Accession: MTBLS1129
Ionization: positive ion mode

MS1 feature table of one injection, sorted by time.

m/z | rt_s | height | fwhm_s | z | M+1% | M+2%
723.050 | 636 | 8.3e3 | 1 | - | - | -
490.811 | 636 | 8.3e3 | 2 | - | - | -
738.526 | 636 | 7.5e3 | 3 | - | - | -
599.501 | 636 | 6.7e3 | 3 | 1 | 50 | -
405.788 | 636 | 6.7e3 | 2 | - | - | -
339.220 | 636 | 6.5e3 | 2 | - | - | -
762.034 | 636 | 6.2e3 | 2 | - | - | -
489.754 | 636 | 6.0e3 | 2 | - | - | -
609.522 | 636 | 5.9e3 | 2 | - | - | -
270.918 | 636 | 5.8e3 | 2 | - | - | -
461.803 | 636 | 5.7e3 | 1 | - | - | -
719.429 | 636 | 5.7e3 | 2 | - | - | -
423.769 | 636 | 5.6e3 | 2 | - | - | -
199.953 | 636 | 5.4e3 | 1 | - | - | -
804.056 | 636 | 5.4e3 | 1 | - | - | -
377.736 | 636 | 4.8e3 | 2 | - | - | -
651.533 | 636 | 4.2e3 | 3 | - | - | -
363.278 | 636 | 4.0e3 | 1 | - | - | -
456.760 | 636 | 3.9e3 | 1 | - | - | -
450.298 | 636 | 3.7e3 | 2 | - | - | -
394.747 | 637 | 2.0e4 | 2 | 2 | 43 | -
627.532 | 637 | 1.8e4 | 3 | - | - | -
603.531 | 637 | 1.7e4 | 3 | 1 | 42 | -
601.517 | 637 | 1.6e4 | 2 | 1 | 30 | -
575.505 | 637 | 1.5e4 | 3 | 1 | 35 | -
700.526 | 637 | 1.3e4 | 2 | 1 | 52 | -
721.578 | 637 | 1.2e4 | 2 | - | - | -
577.520 | 637 | 1.2e4 | 3 | 1 | 47 | -
476.313 | 637 | 1.0e4 | 3 | - | - | -
625.515 | 637 | 8.5e3 | 3 | 1 | 38 | -
422.228 | 637 | 7.9e3 | 2 | - | - | -
605.549 | 637 | 7.8e3 | 3 | - | - | -
370.248 | 637 | 7.7e3 | 3 | 2 | 63 | -
380.771 | 637 | 7.6e3 | 2 | - | - | -
385.276 | 637 | 7.5e3 | 2 | - | - | -
331.844 | 637 | 6.9e3 | 3 | - | - | -
799.674 | 637 | 5.4e3 | 2 | - | - | -
404.286 | 637 | 5.3e3 | 1 | - | - | -
393.741 | 637 | 5.0e3 | 3 | 2 | 65 | -
787.037 | 637 | 4.8e3 | 2 | - | - | -
611.539 | 637 | 4.5e3 | 2 | - | - | -
443.725 | 637 | 4.2e3 | 2 | - | - | -
369.741 | 637 | 4.1e3 | 2 | - | - | -
145.979 | 637 | 3.6e3 | 2 | - | - | -
472.232 | 637 | 3.6e3 | 3 | - | - | -
629.547 | 637 | 3.3e3 | 2 | - | - | -
379.251 | 637 | 2.4e4 | 2 | - | - | -
407.758 | 637 | 2.2e4 | 3 | 2 | 48 | -
421.227 | 637 | 1.3e4 | 3 | 2 | 58 | -
100.957 | 637 | 1.3e4 | 4 | - | - | -
390.751 | 637 | 1.1e4 | 2 | - | - | -
242.913 | 637 | 9.6e3 | 6 | - | - | -
143.981 | 637 | 9.4e3 | 3 | - | - | -
432.766 | 637 | 6.9e3 | 2 | 2 | 56 | -
408.785 | 637 | 5.5e3 | 7 | - | - | -
481.231 | 637 | 5.4e3 | 3 | - | - | -
860.503 | 637 | 5.0e3 | 3 | - | - | -
429.726 | 637 | 4.2e3 | 2 | - | - | -
486.242 | 637 | 3.6e3 | 3 | - | - | -
402.727 | 637 | 3.2e3 | 3 | - | - | -
406.750 | 637 | 1.2e4 | 3 | 2 | 56 | -
335.168 | 637 | 1.0e4 | 3 | - | - | -
472.734 | 637 | 8.9e3 | 3 | 2 | 67 | -
420.762 | 637 | 8.6e3 | 2 | - | - | -
306.890 | 637 | 4.1e3 | 4 | - | - | -
480.718 | 637 | 3.9e3 | 3 | - | - | -
479.722 | 637 | 3.5e3 | 3 | - | - | -
497.741 | 637 | 3.3e3 | 3 | 2 | 62 | -
376.822 | 637 | 3.2e3 | 4 | - | - | -
248.900 | 638 | 1.2e4 | 19 | - | - | -
299.891 | 638 | 8.1e3 | 4 | - | - | -
167.985 | 638 | 7.2e3 | 4 | - | - | -
407.248 | 638 | 6.9e3 | 3 | - | - | -
231.898 | 638 | 6.0e3 | 3 | - | - | -
389.722 | 638 | 4.9e3 | 3 | - | - | -
951.419 | 638 | 4.9e3 | 2 | - | - | -
466.218 | 638 | 4.0e3 | 3 | 2 | 79 | -
173.930 | 638 | 3.5e3 | 2 | - | - | -
300.892 | 638 | 3.5e3 | 4 | - | - | -
189.113 | 638 | 3.4e3 | 4 | - | - | -
369.350 | 638 | 1.6e4 | 4 | - | - | -
124.957 | 638 | 1.4e4 | 5 | - | - | -
943.394 | 638 | 9.5e3 | 1 | - | - | -
225.911 | 638 | 8.2e3 | 3 | - | - | -
303.883 | 638 | 8.1e3 | 7 | - | - | -
953.424 | 638 | 8.0e3 | 2 | - | - | -
155.975 | 638 | 6.1e3 | 7 | - | - | -
389.732 | 638 | 5.8e3 | 2 | - | - | -
265.900 | 638 | 5.3e3 | 10 | - | - | -
941.388 | 638 | 4.2e3 | 1 | - | - | -
486.830 | 638 | 3.6e3 | 2 | - | - | -
150.995 | 638 | 3.3e3 | 2 | - | - | -
174.954 | 638 | 2.3e4 | 3 | - | - | -
90.507 | 638 | 1.9e4 | 5 | - | - | -
247.167 | 638 | 1.4e4 | 4 | - | - | -
91.505 | 638 | 8.1e3 | 5 | - | - | -
99.513 | 638 | 6.9e3 | 6 | - | - | -
279.859 | 638 | 6.3e3 | 3 | - | - | -
254.915 | 638 | 6.3e3 | 3 | - | - | -
90.009 | 638 | 6.0e3 | 12 | - | - | -
